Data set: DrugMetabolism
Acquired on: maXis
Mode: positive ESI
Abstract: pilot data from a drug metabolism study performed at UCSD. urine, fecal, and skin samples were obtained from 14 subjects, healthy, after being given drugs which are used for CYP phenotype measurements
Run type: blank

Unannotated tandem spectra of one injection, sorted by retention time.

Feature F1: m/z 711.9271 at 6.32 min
592.2125 / 12
594.2228 / 15
607.3860 / 13
647.4252 / 26
648.4186 / 12
663.4483 / 26
664.3272 / 12
682.4229 / 15
691.4136 / 100
691.9122 / 97
692.4119 / 89
692.9167 / 65
693.4195 / 14
698.3338 / 11
699.4211 / 15
699.9050 / 17
700.4193 / 14
700.9072 / 14
701.4219 / 14
701.9171 / 14
701.9494 / 11
707.3486 / 11

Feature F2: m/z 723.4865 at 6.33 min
439.2033 / 7
495.2670 / 17
496.2703 / 5
551.3298 / 24
552.3330 / 9
607.3918 / 37
608.3951 / 16
663.4540 / 100
664.4574 / 49
665.4604 / 11
685.4366 / 9

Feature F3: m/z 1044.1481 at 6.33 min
647.4278 / 25
648.4233 / 8
691.4122 / 100
691.9150 / 98
692.4146 / 90
692.9140 / 53
693.4160 / 28
693.9117 / 21
700.9189 / 9
721.3807 / 10
1022.6326 / 23
1023.1382 / 38
1023.6365 / 29
1024.1320 / 23
1024.6400 / 11
1025.1310 / 9
1031.1423 / 8
1031.6434 / 37
1032.1387 / 29
1032.6394 / 32
1033.1429 / 16
1033.6338 / 12

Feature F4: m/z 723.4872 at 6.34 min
383.1422 / 5
439.2034 / 10
495.2664 / 21
496.2697 / 7
551.3299 / 28
552.3333 / 10
607.3918 / 42
608.3950 / 17
663.4540 / 100
664.4575 / 49
665.4608 / 11
685.4365 / 9

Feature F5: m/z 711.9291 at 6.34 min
383.1509 / 12
495.2485 / 15
609.4074 / 11
647.4280 / 26
647.5028 / 10
648.4196 / 14
662.4517 / 16
663.4474 / 19
664.3151 / 21
689.2119 / 11
690.4032 / 13
690.8980 / 11
691.4089 / 100
691.9136 / 80
692.4087 / 54
692.9070 / 47
693.4191 / 29
694.4376 / 15
699.4140 / 14
699.9167 / 15
700.4236 / 14
708.5073 / 14

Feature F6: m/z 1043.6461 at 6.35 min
647.4258 / 10
648.4276 / 8
662.4581 / 6
691.4134 / 100
691.9160 / 78
692.4160 / 67
692.9144 / 40
693.4102 / 25
693.9080 / 9
700.4205 / 8
720.3813 / 11
1022.6472 / 26
1023.1370 / 25
1023.6429 / 16
1024.1373 / 12
1024.6243 / 12
1026.1304 / 6
1031.6445 / 19
1032.1431 / 27
1032.6409 / 24
1033.1417 / 15
1033.6322 / 9

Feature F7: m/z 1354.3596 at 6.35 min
647.4161 / 13
662.4487 / 12
691.4168 / 77
691.9167 / 70
692.4170 / 53
692.9180 / 37
693.4189 / 22
693.9163 / 14
1021.6327 / 12
1022.1207 / 13
1022.6398 / 70
1023.1411 / 99
1023.6362 / 100
1024.1434 / 53
1024.6381 / 56
1025.1353 / 20
1025.6295 / 15
1031.6394 / 56
1032.1417 / 67
1032.6392 / 48
1033.1351 / 27
1033.6514 / 19

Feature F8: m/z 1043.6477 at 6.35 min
647.4243 / 10
648.4304 / 7
691.4127 / 100
691.9152 / 56
692.4111 / 73
692.9134 / 39
693.4116 / 18
693.9101 / 13
701.4207 / 6
1022.6284 / 30
1023.1324 / 28
1023.6411 / 30
1024.1343 / 23
1024.6382 / 18
1025.1360 / 8
1031.1385 / 7
1031.6453 / 25
1032.1407 / 35
1032.6494 / 32
1033.1428 / 28
1033.6437 / 11
1034.6475 / 9

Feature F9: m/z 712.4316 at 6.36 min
308.1314 / 9
439.2177 / 9
592.3705 / 10
647.4200 / 47
648.3550 / 9
648.4368 / 16
662.4428 / 16
663.2991 / 12
663.4463 / 19
664.4424 / 14
690.3730 / 9
691.4155 / 100
691.9129 / 93
692.4142 / 83
692.9078 / 56
693.4088 / 35
699.3767 / 9
699.4184 / 9
699.9431 / 9
700.4254 / 20
700.9247 / 20
706.3386 / 12

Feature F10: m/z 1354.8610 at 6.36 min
691.4130 / 69
691.9161 / 93
692.4130 / 77
692.9139 / 47
693.4152 / 25
720.3856 / 14
1022.1392 / 11
1022.6311 / 81
1023.1420 / 99
1023.6379 / 100
1024.1426 / 81
1024.6334 / 41
1025.1385 / 33
1025.6406 / 14
1030.6451 / 13
1031.6360 / 45
1032.1437 / 70
1032.6458 / 66
1033.1365 / 41
1033.6433 / 58
1034.1401 / 15
1034.6428 / 12

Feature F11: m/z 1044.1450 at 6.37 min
647.4166 / 19
691.4124 / 100
691.9150 / 84
692.4142 / 92
692.9149 / 47
693.4136 / 15
693.9168 / 12
694.4162 / 10
720.3787 / 9
1022.6305 / 38
1023.1397 / 50
1023.6312 / 38
1024.1373 / 48
1024.6288 / 21
1025.1423 / 11
1031.1384 / 9
1031.6421 / 32
1032.1398 / 41
1032.6481 / 28
1033.1403 / 27
1033.6439 / 18
1034.1428 / 9

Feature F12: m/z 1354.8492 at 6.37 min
647.4144 / 13
691.4184 / 77
691.9138 / 67
692.4182 / 52
692.9147 / 37
693.3937 / 20
694.4180 / 12
1021.6424 / 17
1022.1345 / 25
1022.6370 / 100
1023.1385 / 76
1023.6326 / 92
1024.1313 / 100
1024.6400 / 45
1025.1317 / 12
1030.6448 / 18
1031.6398 / 46
1032.1444 / 59
1032.6428 / 71
1033.1412 / 20
1033.6499 / 14
1034.6431 / 20

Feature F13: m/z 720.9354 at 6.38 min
383.1422 / 5
439.2040 / 9
495.2665 / 21
496.2709 / 6
551.3295 / 31
552.3337 / 9
607.3910 / 44
608.3951 / 14
663.4537 / 100
664.4581 / 34
665.4617 / 5

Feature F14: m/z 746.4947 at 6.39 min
327.2087 / 6
383.1168 / 6
440.1806 / 6
495.2140 / 7
495.2644 / 13
496.2723 / 11
551.3250 / 24
552.3315 / 7
607.3830 / 22
608.4054 / 17
624.4214 / 10
663.4559 / 100
664.4527 / 49
665.4652 / 13
666.4879 / 6
675.1326 / 7
685.4468 / 25
686.4376 / 33
687.4346 / 14
692.1157 / 7
692.4192 / 13
743.4049 / 7

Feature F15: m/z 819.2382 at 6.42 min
225.0452 / 50
281.0474 / 20
285.0111 / 24
297.0775 / 43
299.0612 / 75
355.0706 / 90
356.0696 / 32
359.0376 / 26
360.0330 / 23
371.1044 / 100
372.0961 / 29
373.0997 / 50
429.0899 / 46
430.0929 / 44
431.0879 / 23
445.1227 / 34
503.1079 / 44
663.4689 / 22
741.1980 / 21
756.3452 / 22
775.3689 / 29
804.3889 / 32

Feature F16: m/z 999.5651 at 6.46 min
110.0718 / 6
297.0803 / 4
337.1072 / 100
338.1066 / 18
685.4222 / 11
685.4535 / 8
686.4097 / 7
686.4464 / 10
688.4616 / 4

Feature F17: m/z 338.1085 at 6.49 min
109.1010 / 10
152.9802 / 8
170.9906 / 13
182.8331 / 8
248.9397 / 8
265.8814 / 11
272.0521 / 9
296.1551 / 10
298.8989 / 12
305.0221 / 9
314.8415 / 12
317.0132 / 9
321.1473 / 12
322.3270 / 14
335.9521 / 11
338.1093 / 100

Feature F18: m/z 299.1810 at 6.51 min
123.0277 / 9
125.1373 / 8
189.8885 / 5
193.1189 / 7
199.9962 / 6
207.8844 / 9
214.0912 / 6
269.9179 / 5
278.9038 / 6
279.2677 / 11
284.1848 / 7
295.9818 / 9
297.2075 / 7
299.1837 / 100

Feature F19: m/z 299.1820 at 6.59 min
149.1299 / 10
163.0739 / 6
222.8952 / 5
233.8942 / 5
239.1486 / 20
253.1773 / 9
262.1761 / 5
281.1536 / 7
281.2462 / 6
283.1775 / 15
297.1692 / 9
297.2357 / 5
297.2757 / 8
299.1812 / 100

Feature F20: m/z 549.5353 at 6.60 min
155.1407 / 17
159.0851 / 16
176.0014 / 21
281.2924 / 31
282.2775 / 100
285.2955 / 21
294.2977 / 16
295.3056 / 27
296.3008 / 39
297.2934 / 17
309.3304 / 26
309.6902 / 17
311.3050 / 85
312.3105 / 41
313.3207 / 21
328.8431 / 18
470.2603 / 21
493.9944 / 26
534.9214 / 35
546.3983 / 20
547.4708 / 46
549.5347 / 63

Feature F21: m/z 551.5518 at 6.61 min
153.0651 / 9
267.2818 / 10
268.2662 / 9
281.2902 / 12
282.2817 / 80
283.2817 / 17
286.2899 / 10
295.3145 / 19
296.2936 / 27
297.3029 / 13
299.3077 / 12
311.3058 / 70
312.3104 / 23
313.3184 / 44
327.3439 / 12
328.3341 / 7
396.7109 / 7
463.2181 / 8
486.2524 / 9
513.7832 / 7
549.5342 / 64
551.5524 / 100

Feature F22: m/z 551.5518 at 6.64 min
212.0144 / 5
268.2711 / 13
281.2941 / 17
282.2788 / 43
283.2834 / 8
285.2925 / 9
293.2922 / 7
295.3108 / 6
296.2956 / 19
297.2975 / 8
299.3078 / 15
300.2979 / 6
310.3235 / 9
311.3080 / 46
312.3092 / 15
313.3213 / 33
314.3264 / 6
327.3394 / 13
371.1524 / 5
490.0138 / 5
549.5452 / 13
551.5546 / 100

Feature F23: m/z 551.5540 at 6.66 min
85.1008 / 11
121.0941 / 5
195.0607 / 5
268.2645 / 9
271.2818 / 6
281.2948 / 13
282.2799 / 74
283.2797 / 5
285.3058 / 5
296.2922 / 34
298.2945 / 10
299.3058 / 24
300.3144 / 8
309.3353 / 6
310.3158 / 11
311.3079 / 49
312.3179 / 9
313.3186 / 20
314.3359 / 8
548.4703 / 8
549.5380 / 40
551.5515 / 100

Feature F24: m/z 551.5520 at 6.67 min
268.2640 / 11
279.2348 / 5
281.2896 / 11
282.2779 / 32
283.2841 / 11
295.3105 / 9
296.3001 / 42
297.2976 / 7
298.3499 / 12
299.3096 / 12
300.3009 / 5
310.3092 / 15
311.3102 / 44
312.3145 / 5
313.3275 / 22
327.3373 / 12
351.2339 / 7
431.4097 / 5
507.8193 / 5
549.1400 / 6
549.5399 / 18
551.5502 / 100

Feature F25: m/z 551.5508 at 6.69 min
215.1652 / 5
267.2713 / 6
281.3008 / 7
282.2797 / 41
283.2800 / 8
285.3056 / 6
295.1890 / 5
295.3018 / 5
295.3232 / 5
296.2967 / 19
297.2950 / 8
310.3041 / 18
311.3113 / 15
312.3100 / 5
313.3203 / 12
497.7829 / 5
500.0425 / 5
503.8248 / 5
531.4907 / 6
548.4888 / 5
549.5356 / 18
551.5486 / 100

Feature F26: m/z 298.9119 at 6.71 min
123.1101 / 31
133.0831 / 56
135.1189 / 25
182.9378 / 25
209.1502 / 48
211.0885 / 25
211.1270 / 23
234.0455 / 32
239.1504 / 62
241.1231 / 30
248.8919 / 24
253.1797 / 100
257.9971 / 34
258.9302 / 24
265.0233 / 32
277.8971 / 27
278.9166 / 27
278.9479 / 28
279.0540 / 30
282.2668 / 24
297.1141 / 35

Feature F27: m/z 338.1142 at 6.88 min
103.0713 / 69
113.0914 / 80
161.9663 / 51
195.8786 / 74
200.8640 / 51
245.9915 / 69
262.1177 / 54
277.2038 / 77
288.8725 / 49
294.9135 / 100
312.9738 / 66
323.2823 / 54
336.1260 / 74

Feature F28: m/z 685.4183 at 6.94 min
188.0950 / 6
193.1163 / 4
325.2655 / 4
429.9463 / 5
513.2516 / 20
514.2581 / 6
527.8759 / 4
536.5515 / 5
569.3199 / 26
570.3223 / 9
571.3420 / 8
624.3713 / 6
625.3822 / 100
626.3995 / 26
627.3907 / 6
640.4996 / 4
647.3635 / 7
661.0458 / 5
683.6407 / 5

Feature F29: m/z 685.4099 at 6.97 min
152.9739 / 5
253.2399 / 6
265.0128 / 6
295.0632 / 5
320.7334 / 5
325.3223 / 6
327.1602 / 5
345.8848 / 5
428.8700 / 5
496.2668 / 9
513.2533 / 30
514.2622 / 17
523.4742 / 5
569.3212 / 29
570.3251 / 14
576.0416 / 6
622.0076 / 5
625.0063 / 5
625.3837 / 100
626.3909 / 27
627.3887 / 12
683.5704 / 6

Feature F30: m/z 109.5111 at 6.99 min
88.0006 / 28
97.0066 / 100
98.0030 / 17
99.0103 / 20
106.0125 / 52
107.0094 / 13

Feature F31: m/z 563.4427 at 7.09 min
174.0673 / 23
177.0602 / 25
213.0623 / 39
226.0954 / 35
237.1082 / 30
251.2738 / 26
269.1358 / 35
299.3192 / 24
308.3282 / 27
309.0477 / 24
310.3151 / 100
327.3470 / 65
330.8395 / 41
333.0714 / 24
429.9902 / 23
468.8926 / 25
514.4950 / 33
517.8427 / 25
518.7171 / 26
533.3975 / 39
558.9904 / 24
560.5060 / 33

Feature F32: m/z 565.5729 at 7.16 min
175.9886 / 10
187.1528 / 9
223.9657 / 9
251.2350 / 10
282.2849 / 55
299.3073 / 17
300.3195 / 11
308.2917 / 9
309.3293 / 12
310.3085 / 57
327.3372 / 32
327.3679 / 12
338.1160 / 8
420.0209 / 10
466.9824 / 10
493.0217 / 8
520.0485 / 11
539.7938 / 9
542.9839 / 8
544.9113 / 14
561.8381 / 9
565.5660 / 100

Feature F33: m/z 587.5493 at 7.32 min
587.4380 / 1
587.5486 / 100

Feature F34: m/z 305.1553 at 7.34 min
100.9529 / 3
161.1048 / 4
187.9857 / 3
192.1260 / 3
201.8582 / 4
211.8730 / 4
218.9046 / 3
229.8992 / 3
235.8899 / 5
236.8854 / 4
247.9117 / 3
252.9088 / 9
256.8875 / 3
263.9004 / 3
266.1369 / 3
280.8990 / 13
282.8929 / 4
298.9114 / 9
300.9068 / 5
301.9400 / 3
303.1521 / 4
305.1577 / 100

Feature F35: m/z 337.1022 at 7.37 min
83.0198 / 11
85.0272 / 7
109.0986 / 7
149.1436 / 5
219.0552 / 4
226.9577 / 6
275.9104 / 6
291.9903 / 5
295.2144 / 4
317.1553 / 6
322.9930 / 8
337.1050 / 100

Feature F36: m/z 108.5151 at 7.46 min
90.8998 / 16
96.0051 / 22
97.0053 / 100
98.0123 / 16
106.0102 / 20

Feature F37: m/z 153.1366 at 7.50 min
84.0774 / 5
95.0577 / 4
100.0725 / 4
107.0802 / 3
111.0463 / 3
111.0807 / 3
119.9492 / 3
119.9662 / 6
135.0866 / 4
136.0835 / 2
153.1366 / 100

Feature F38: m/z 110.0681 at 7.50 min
78.9943 / 9
87.0000 / 4
88.0024 / 18
93.0436 / 3
96.0037 / 6
96.0604 / 4
97.0062 / 44
105.0101 / 4
106.0117 / 19
107.9781 / 4
110.0684 / 100

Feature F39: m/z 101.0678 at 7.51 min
83.0825 / 7
88.9969 / 5
97.0088 / 6
98.0068 / 20
101.0682 / 100

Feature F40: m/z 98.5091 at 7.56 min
77.9973 / 5
87.0010 / 59
90.9450 / 11
96.0063 / 100
97.0063 / 18

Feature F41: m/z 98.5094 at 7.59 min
74.9688 / 7
82.9912 / 5
86.0001 / 8
86.9789 / 7
87.0009 / 86
88.9483 / 5
89.9435 / 8
90.9434 / 16
92.9460 / 5
95.0059 / 8
95.0208 / 6
96.0055 / 100
97.0043 / 32

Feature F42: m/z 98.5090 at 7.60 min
77.9941 / 20
86.0046 / 7
87.0017 / 100
88.9287 / 8
90.9450 / 7
95.0076 / 5
96.0066 / 98
97.0058 / 6

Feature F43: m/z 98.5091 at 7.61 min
81.9672 / 6
87.0010 / 100
90.9437 / 6
96.0057 / 97

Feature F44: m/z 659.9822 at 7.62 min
137.9813 / 10
150.9332 / 14
181.0143 / 8
521.2142 / 8
523.4605 / 9
530.0903 / 8
538.0416 / 11
542.2607 / 9
543.2731 / 11
544.2529 / 10
551.0867 / 10
554.2012 / 9
564.7341 / 9
566.0783 / 9
578.1593 / 9
591.2100 / 14
596.2007 / 11
607.7277 / 9
611.3479 / 10
622.0320 / 9
622.1270 / 13
659.9872 / 100
